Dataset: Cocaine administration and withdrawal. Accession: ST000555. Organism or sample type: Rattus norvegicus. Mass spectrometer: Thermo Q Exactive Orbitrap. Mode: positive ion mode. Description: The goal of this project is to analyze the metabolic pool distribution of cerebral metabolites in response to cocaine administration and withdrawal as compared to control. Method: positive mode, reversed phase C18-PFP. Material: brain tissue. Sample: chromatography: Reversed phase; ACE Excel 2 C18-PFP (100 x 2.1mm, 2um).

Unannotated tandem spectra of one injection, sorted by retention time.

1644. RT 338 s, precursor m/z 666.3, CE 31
No.	mz	intensity (%)
1	216.1	9
2	216.8	14
3	288.4	21
4	289.0	92
5	360.2	7
6	360.9	33
7	430.6	2
8	431.3	12
9	432.2	5
10	432.9	41
11	503.7	7
12	504.9	30
13	575.3	2
14	576.5	8
15	577.1	11
16	635.6	2
17	648.5	37
18	649.1	100

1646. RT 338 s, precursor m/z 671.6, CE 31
No.	mz	intensity (%)
1	251.9	17
2	277.1	14
3	289.7	26
4	362.1	19
5	432.6	13
6	434.2	21
7	435.4	22
8	496.2	37
9	551.4	14
10	599.5	13
11	600.7	21
12	616.6	14
13	619.5	36
14	624.5	15
15	635.3	53
16	638.6	14
17	639.6	18
18	640.5	28
19	643.8	15
20	652.9	100
21	653.8	54
22	658.6	64

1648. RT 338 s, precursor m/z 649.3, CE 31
No.	mz	intensity (%)
1	321.3	31
2	381.1	27
3	395.4	37
4	431.3	26
5	499.4	44
6	516.4	38
7	561.6	30
8	581.8	36
9	586.3	35
10	588.0	27
11	589.1	32
12	603.5	54
13	604.8	40
14	615.7	26
15	616.4	46
16	617.4	100
17	621.3	41
18	631.0	68
19	631.7	41
20	632.4	30
21	647.8	75
22	649.6	53

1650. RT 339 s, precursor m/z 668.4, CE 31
No.	mz	intensity (%)
1	216.4	7
2	217.2	4
3	217.9	2
4	288.3	7
5	289.0	34
6	290.0	26
7	360.8	13
8	361.8	11
9	431.5	2
10	432.8	15
11	433.8	23
12	504.3	3
13	505.0	4
14	505.9	21
15	576.5	3
16	577.4	5
17	578.2	9
18	649.4	20
19	650.1	100

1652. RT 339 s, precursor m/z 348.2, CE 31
No.	mz	intensity (%)
1	329.2	3
2	331.0	100

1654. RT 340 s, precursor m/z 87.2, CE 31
No.	mz	intensity (%)
1	55.1	100
2	57.1	9
3	69.1	70

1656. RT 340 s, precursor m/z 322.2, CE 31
No.	mz	intensity (%)
1	121.2	2
2	135.1	4
3	137.2	2
4	149.1	3
5	161.2	4
6	163.2	3
7	167.2	5
8	175.2	2
9	177.2	4
10	191.2	2
11	197.1	3
12	203.3	5
13	207.2	7
14	209.1	2
15	217.3	2
16	221.2	11
17	223.2	5
18	235.3	5
19	269.3	11
20	287.3	14
21	303.2	3
22	305.2	100

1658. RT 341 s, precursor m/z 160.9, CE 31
No.	mz	intensity (%)
1	117.1	3
2	128.1	5
3	129.0	100
4	142.0	3
5	143.1	6

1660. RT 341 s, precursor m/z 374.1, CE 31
No.	mz	intensity (%)
1	339.3	28
2	357.1	100

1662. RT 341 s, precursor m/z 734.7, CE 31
No.	mz	intensity (%)
1	343.2	100
2	345.2	60
3	393.4	30
4	439.2	22
5	470.8	21
6	471.7	30
7	589.5	23
8	659.5	24
9	667.5	23
10	673.6	22
11	674.8	37
12	687.0	25
13	688.3	42
14	689.4	60
15	692.1	27
16	701.6	90
17	702.6	61
18	703.6	51
19	705.3	21
20	715.5	64
21	716.6	50
22	717.5	39

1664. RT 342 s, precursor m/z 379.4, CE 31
No.	mz	intensity (%)
1	144.5	4
2	145.2	6
3	202.9	2
4	217.0	5
5	217.7	4
6	287.6	5
7	288.3	4
8	289.0	11
9	289.9	12
10	294.1	4
11	319.3	3
12	341.6	3
13	343.4	7
14	346.3	12
15	347.2	12
16	360.9	100
17	362.1	10
18	362.8	4

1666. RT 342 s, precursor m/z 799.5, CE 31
No.	mz	intensity (%)
1	557.8	3
2	653.7	3
3	687.3	2
4	698.5	3
5	699.6	3
6	722.4	8
7	737.6	5
8	738.5	7
9	741.5	7
10	749.6	3
11	752.7	3
12	754.6	3
13	762.6	3
14	763.2	3
15	765.6	6
16	767.5	7
17	779.7	5
18	781.0	18
19	781.6	100
20	782.5	3
21	797.7	5
22	799.9	5

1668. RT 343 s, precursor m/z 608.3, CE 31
No.	mz	intensity (%)
1	463.4	2
2	547.4	2
3	558.3	2
4	559.4	16
5	563.3	2
6	572.4	3
7	575.2	7
8	576.7	3
9	577.4	2
10	589.0	7
11	589.7	11
12	590.5	61
13	591.3	100

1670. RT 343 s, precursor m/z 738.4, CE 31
No.	mz	intensity (%)
1	216.7	4
2	288.9	100
3	360.0	4
4	360.9	37
5	430.6	2
6	432.1	10
7	433.0	42
8	503.4	4
9	504.2	10
10	505.0	31
11	576.7	17
12	577.3	9
13	648.6	13
14	649.2	10
15	720.3	11
16	721.2	90

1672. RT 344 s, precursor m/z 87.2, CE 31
No.	mz	intensity (%)
1	55.0	100
2	57.2	12
3	69.1	61

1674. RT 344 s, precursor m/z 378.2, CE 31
No.	mz	intensity (%)
1	144.9	13
2	180.9	22
3	188.6	7
4	189.3	10
5	214.6	3
6	215.8	6
7	216.8	30
8	224.6	23
9	225.3	25
10	260.5	8
11	261.2	20
12	288.4	5
13	289.0	19
14	294.4	5
15	319.3	6
16	333.2	4
17	345.1	6
18	346.2	8
19	347.1	11
20	360.5	13
21	361.1	100
22	378.3	4

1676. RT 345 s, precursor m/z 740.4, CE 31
No.	mz	intensity (%)
1	288.3	8
2	289.0	51
3	290.0	9
4	360.3	7
5	361.0	19
6	362.0	5
7	431.7	5
8	432.4	7
9	433.0	29
10	434.0	5
11	504.3	12
12	505.1	19
13	506.1	6
14	576.1	6
15	577.1	16
16	578.2	4
17	648.9	16
18	650.1	4
19	720.4	18
20	721.2	100
21	722.2	30

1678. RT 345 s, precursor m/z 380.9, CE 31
No.	mz	intensity (%)
1	164.3	25
2	165.1	2
3	191.9	44
4	200.3	100
5	201.3	7
6	227.2	16
7	227.9	53
8	236.4	5
9	262.4	4
10	263.6	29
11	273.1	2
12	313.2	8
13	321.0	3
14	335.1	3
15	345.3	3
16	348.3	14
17	349.2	17
18	350.1	4
19	362.7	4
20	363.3	7
21	364.7	2
22	381.3	2

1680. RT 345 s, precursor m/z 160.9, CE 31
No.	mz	intensity (%)
1	117.1	2
2	118.1	2
3	129.0	100
4	133.1	2
5	142.1	2
6	143.1	7

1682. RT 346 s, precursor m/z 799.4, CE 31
No.	mz	intensity (%)
1	407.1	8
2	520.5	10
3	529.8	3
4	538.8	4
5	682.5	16
6	683.5	11
7	687.2	17
8	687.8	32
9	688.6	6
10	691.8	3
11	700.9	4
12	715.0	9
13	722.5	5
14	733.1	45
15	734.2	21
16	735.2	5
17	762.9	4
18	765.7	7
19	766.8	5
20	780.2	22
21	781.5	100
22	783.3	3

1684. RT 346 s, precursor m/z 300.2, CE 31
No.	mz	intensity (%)
1	267.2	4
2	270.9	2
3	283.1	100

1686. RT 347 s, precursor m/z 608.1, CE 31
No.	mz	intensity (%)
1	267.1	4
2	309.3	10
3	327.2	6
4	361.7	4
5	419.5	3
6	547.1	4
7	549.3	4
8	551.5	3
9	557.5	5
10	558.6	5
11	559.5	8
12	561.1	3
13	563.0	4
14	572.4	3
15	574.8	11
16	575.6	17
17	576.6	4
18	577.4	4
19	588.4	5
20	589.2	60
21	590.2	100
22	591.2	81

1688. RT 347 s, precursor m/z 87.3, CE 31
No.	mz	intensity (%)
1	55.1	100
2	57.2	11
3	59.1	3
4	69.1	73

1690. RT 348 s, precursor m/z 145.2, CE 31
No.	mz	intensity (%)
1	85.1	100
2	86.1	6
3	99.2	3
4	103.1	6
5	127.0	50

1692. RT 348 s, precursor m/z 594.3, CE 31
No.	mz	intensity (%)
1	215.9	3
2	216.9	7
3	288.9	59
4	309.4	5
5	359.9	3
6	360.9	15
7	432.4	4
8	433.0	15
9	504.4	4
10	505.2	8
11	535.3	4
12	560.8	3
13	561.5	11
14	562.5	5
15	563.5	2
16	574.6	3
17	575.6	3
18	577.0	100

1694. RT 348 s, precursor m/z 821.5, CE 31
No.	mz	intensity (%)
1	638.6	5
2	762.5	100

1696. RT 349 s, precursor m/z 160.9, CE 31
No.	mz	intensity (%)
1	118.1	2
2	128.2	4
3	129.0	100
4	142.1	3
5	143.0	6

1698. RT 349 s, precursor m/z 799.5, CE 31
No.	mz	intensity (%)
1	592.4	2
2	618.8	3
3	621.4	3
4	680.9	3
5	701.5	2
6	722.4	10
7	725.5	2
8	727.9	3
9	729.0	2
10	737.9	12
11	738.5	53
12	739.6	23
13	740.6	9
14	751.9	2
15	758.5	2
16	763.5	4
17	765.9	4
18	767.4	6
19	768.6	2
20	779.6	4
21	781.4	100

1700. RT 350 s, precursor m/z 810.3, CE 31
No.	mz	intensity (%)
1	288.4	21
2	289.1	100
3	360.2	11
4	360.9	48
5	431.6	8
6	432.2	12
7	433.0	56
8	503.8	6
9	504.8	63
10	551.5	6
11	576.3	14
12	577.1	31
13	648.5	26
14	649.2	11
15	720.1	7
16	721.1	13
17	749.4	16
18	750.5	23
19	751.6	17
20	791.0	6
21	792.3	21
22	793.2	95

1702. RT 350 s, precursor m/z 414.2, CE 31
No.	mz	intensity (%)
1	189.1	20
2	261.2	11
3	295.3	42
4	296.7	11
5	301.2	100
6	302.3	16
7	305.2	21
8	321.3	36
9	327.3	15
10	353.0	16
11	357.1	11
12	367.3	13
13	369.3	38
14	371.3	64
15	381.2	27
16	383.3	21
17	384.7	18
18	387.2	13
19	389.2	18
20	395.3	34
21	396.2	15
22	397.1	30

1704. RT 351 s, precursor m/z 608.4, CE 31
No.	mz	intensity (%)
1	325.2	2
2	547.3	3
3	559.4	12
4	575.3	9
5	589.1	2
6	589.8	2
7	590.6	38
8	591.3	100

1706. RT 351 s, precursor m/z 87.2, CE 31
No.	mz	intensity (%)
1	55.1	100
2	57.1	9
3	69.1	69

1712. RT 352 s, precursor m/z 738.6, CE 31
No.	mz	intensity (%)
1	288.8	55
2	343.3	30
3	345.3	45
4	347.3	49
5	429.4	23
6	432.8	24
7	504.3	26
8	597.4	27
9	625.5	20
10	677.1	21
11	677.9	37
12	679.1	28
13	691.5	23
14	692.7	30
15	693.5	32
16	695.4	27
17	705.5	25
18	706.7	33
19	707.6	29
20	719.6	93
21	720.4	27
22	721.1	100

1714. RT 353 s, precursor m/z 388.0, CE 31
No.	mz	intensity (%)
1	296.4	19
2	301.3	9
3	303.2	11
4	324.8	18
5	327.0	43
6	328.1	13
7	332.2	11
8	337.2	16
9	341.3	30
10	342.3	16
11	343.2	18
12	345.0	13
13	355.1	64
14	356.3	24
15	357.2	24
16	359.0	82
17	360.2	15
18	369.1	43
19	370.3	46
20	371.2	100
21	376.6	9
22	388.3	9

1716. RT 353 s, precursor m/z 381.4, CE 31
No.	mz	intensity (%)
1	151.3	14
2	175.2	14
3	181.1	21
4	199.9	16
5	200.9	24
6	223.0	15
7	263.4	25
8	311.4	18
9	334.3	19
10	335.2	26
11	340.2	13
12	345.6	30
13	348.1	64
14	349.3	100
15	350.3	49
16	353.0	15
17	354.7	16
18	361.0	24
19	362.3	38
20	363.2	77
21	364.2	42
22	365.4	28

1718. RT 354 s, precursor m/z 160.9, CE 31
No.	mz	intensity (%)
1	117.1	3
2	118.1	4
3	128.3	8
4	129.0	100
5	133.1	3
6	142.0	4
7	143.0	8

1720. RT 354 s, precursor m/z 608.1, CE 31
No.	mz	intensity (%)
1	336.2	3
2	337.1	4
3	547.5	2
4	549.2	5
5	557.4	6
6	558.3	3
7	559.4	18
8	563.0	2
9	574.7	7
10	575.5	7
11	577.2	2
12	588.7	14
13	589.3	69
14	590.4	52
15	591.2	100

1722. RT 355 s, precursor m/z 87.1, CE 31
No.	mz	intensity (%)
1	55.1	100
2	57.2	14
3	69.1	89
4	87.1	2

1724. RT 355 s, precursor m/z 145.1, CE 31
No.	mz	intensity (%)
1	85.1	100
2	86.1	7
3	99.1	3
4	101.1	3
5	103.2	5
6	127.0	50

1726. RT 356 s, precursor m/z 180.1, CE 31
No.	mz	intensity (%)
1	116.0	16
2	123.2	2
3	132.1	7
4	133.1	79
5	134.1	100
6	135.2	23
7	137.2	3
8	138.1	10
9	145.0	4
10	147.2	2
11	149.1	4
12	151.0	13
13	152.1	4
14	153.0	2
15	161.0	9
16	162.1	19
17	163.1	28

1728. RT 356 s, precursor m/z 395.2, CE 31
No.	mz	intensity (%)
1	153.1	100
2	264.0	3
3	264.8	24

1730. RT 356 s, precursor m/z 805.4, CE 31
No.	mz	intensity (%)
1	345.1	41
2	409.3	31
3	505.4	47
4	513.1	27
5	608.0	34
6	645.4	30
7	698.1	28
8	705.9	50
9	727.2	31
10	732.0	32
11	744.1	42
12	745.6	30
13	759.3	31
14	768.1	29
15	772.9	42
16	773.8	100
17	775.8	40
18	785.5	59
19	786.9	63
20	787.8	35
21	800.5	39
22	805.7	36

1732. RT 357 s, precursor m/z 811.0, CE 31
No.	mz	intensity (%)
1	417.3	100
2	792.5	3

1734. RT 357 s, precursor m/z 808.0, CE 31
No.	mz	intensity (%)
1	262.1	11
2	264.4	100
3	265.4	11
4	348.6	16
5	446.4	54
6	447.4	12
7	610.1	6
8	626.4	85
9	627.5	40
10	628.7	8
11	633.1	6
12	644.6	29
13	645.5	9
14	660.4	9
15	732.7	13
16	765.4	8
17	775.8	13
18	776.5	6
19	788.6	16
20	789.8	16
21	790.9	10
22	807.9	6

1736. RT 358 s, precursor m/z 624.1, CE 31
No.	mz	intensity (%)
1	314.2	5
2	370.1	15
3	371.0	10
4	425.7	9
5	426.4	100
6	427.2	28
7	428.1	3
8	453.1	2
9	475.1	4
10	514.9	2
11	587.2	4

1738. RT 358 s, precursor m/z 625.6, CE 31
No.	mz	intensity (%)
1	314.4	4
2	315.3	4
3	316.2	2
4	370.4	7
5	371.3	18
6	372.1	6
7	426.6	68
8	427.4	100
9	428.2	29
10	428.8	11
11	589.3	3
12	591.1	2

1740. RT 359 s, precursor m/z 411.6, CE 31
No.	mz	intensity (%)
1	188.1	16
2	301.4	14
3	329.1	17
4	349.1	12
5	350.8	100
6	351.9	29
7	352.9	43
8	353.6	12
9	355.0	29
10	365.1	23
11	366.0	22
12	367.0	41
13	367.9	15
14	369.0	34
15	379.0	77
16	380.2	27
17	381.2	24
18	393.1	19
19	393.9	23
20	396.6	34
21	397.4	25
22	398.6	13

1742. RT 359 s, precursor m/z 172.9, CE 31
No.	mz	intensity (%)
1	141.1	100

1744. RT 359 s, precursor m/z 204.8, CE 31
No.	mz	intensity (%)
1	84.0	6
2	100.1	2
3	122.1	3
4	126.2	2
5	145.0	3
6	149.1	4
7	154.1	3
8	158.0	4
9	159.4	6
10	160.9	100
11	162.1	5
12	163.0	4
13	168.3	3
14	169.3	5
15	170.1	9
16	172.0	8
17	172.9	10
18	176.2	4
19	177.0	5
20	179.1	17
21	186.1	26
22	187.1	37

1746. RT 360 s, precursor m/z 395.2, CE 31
No.	mz	intensity (%)
1	152.3	4
2	153.1	100
3	264.2	4
4	264.8	26
5	364.8	3

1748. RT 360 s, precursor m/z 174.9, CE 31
No.	mz	intensity (%)
1	143.0	100

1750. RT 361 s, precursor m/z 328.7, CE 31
No.	mz	intensity (%)
1	295.1	2
2	296.1	14
3	296.8	100
4	314.5	9

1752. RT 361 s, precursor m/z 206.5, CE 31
No.	mz	intensity (%)
1	123.0	3
2	133.1	3
3	136.1	2
4	149.1	4
5	151.2	7
6	161.1	5
7	162.1	8
8	163.0	8
9	165.2	4
10	171.1	6
11	173.9	100
12	175.0	7
13	177.0	9
14	178.1	4
15	179.2	16
16	188.0	23
17	189.0	21
18	190.2	4
19	191.2	19
20	192.1	3
21	194.9	2
22	206.2	3

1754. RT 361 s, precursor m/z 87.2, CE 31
No.	mz	intensity (%)
1	55.2	100
2	56.4	3
3	57.2	13
4	69.1	80

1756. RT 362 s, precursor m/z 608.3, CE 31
No.	mz	intensity (%)
1	558.7	3
2	559.5	11
3	573.5	5
4	574.8	2
5	589.1	13
6	590.4	24
7	591.2	100

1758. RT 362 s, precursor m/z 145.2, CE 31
No.	mz	intensity (%)
1	85.1	100
2	86.1	7
3	99.2	2
4	101.0	8
5	103.1	5
6	127.1	46

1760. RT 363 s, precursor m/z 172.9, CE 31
No.	mz	intensity (%)
1	141.1	100

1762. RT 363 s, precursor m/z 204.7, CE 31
No.	mz	intensity (%)
1	60.2	7
2	84.2	5
3	126.1	3
4	129.2	3
5	145.2	2
6	154.3	5
7	158.1	3
8	159.1	3
9	160.1	7
10	161.0	65
11	163.1	3
12	168.4	5
13	169.1	17
14	170.1	18
15	172.0	16
16	173.0	9
17	176.1	2
18	177.1	5
19	179.1	13
20	186.1	100
21	187.1	95
22	188.0	4

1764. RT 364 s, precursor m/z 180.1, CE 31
No.	mz	intensity (%)
1	109.1	3
2	116.2	24
3	123.1	4
4	132.2	7
5	133.1	50
6	134.1	46
7	135.1	13
8	137.1	5
9	138.1	21
10	144.5	3
11	145.1	5
12	146.9	14
13	148.0	6
14	149.1	4
15	151.1	13
16	152.2	6
17	161.1	7
18	162.3	33
19	163.1	100
20	164.1	5

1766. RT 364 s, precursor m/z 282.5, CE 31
No.	mz	intensity (%)
1	153.2	19
2	177.0	9
3	196.1	14
4	209.1	9
5	210.0	9
6	223.2	20
7	236.1	19
8	237.1	30
9	238.1	10
10	239.1	19
11	247.3	18
12	250.0	36
13	251.1	58
14	253.1	13
15	254.2	9
16	263.0	8
17	264.3	38
18	265.1	100
19	266.1	14
20	267.2	8
21	268.3	12
22	269.1	9

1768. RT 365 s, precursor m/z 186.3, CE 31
No.	mz	intensity (%)
1	109.1	3
2	110.1	100
3	111.1	12
4	123.2	22
5	125.2	3
6	126.1	8
7	129.0	3
8	139.1	7
9	140.1	8
10	141.1	5
11	142.0	4
12	143.1	7
13	149.2	3
14	151.2	16
15	153.1	19
16	154.0	14
17	155.1	7
18	157.0	12
19	158.2	4
20	167.1	61
21	168.2	46
22	169.0	87

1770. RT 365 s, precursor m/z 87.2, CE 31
No.	mz	intensity (%)
1	55.1	100
2	57.2	10
3	59.2	2
4	69.1	69

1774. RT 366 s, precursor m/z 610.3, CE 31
No.	mz	intensity (%)
1	311.3	5
2	312.3	4
3	323.2	3
4	324.4	4
5	337.3	5
6	338.3	4
7	355.0	4
8	560.4	5
9	573.6	4
10	574.5	17
11	577.2	3
12	591.4	37
13	592.3	100
14	593.2	9
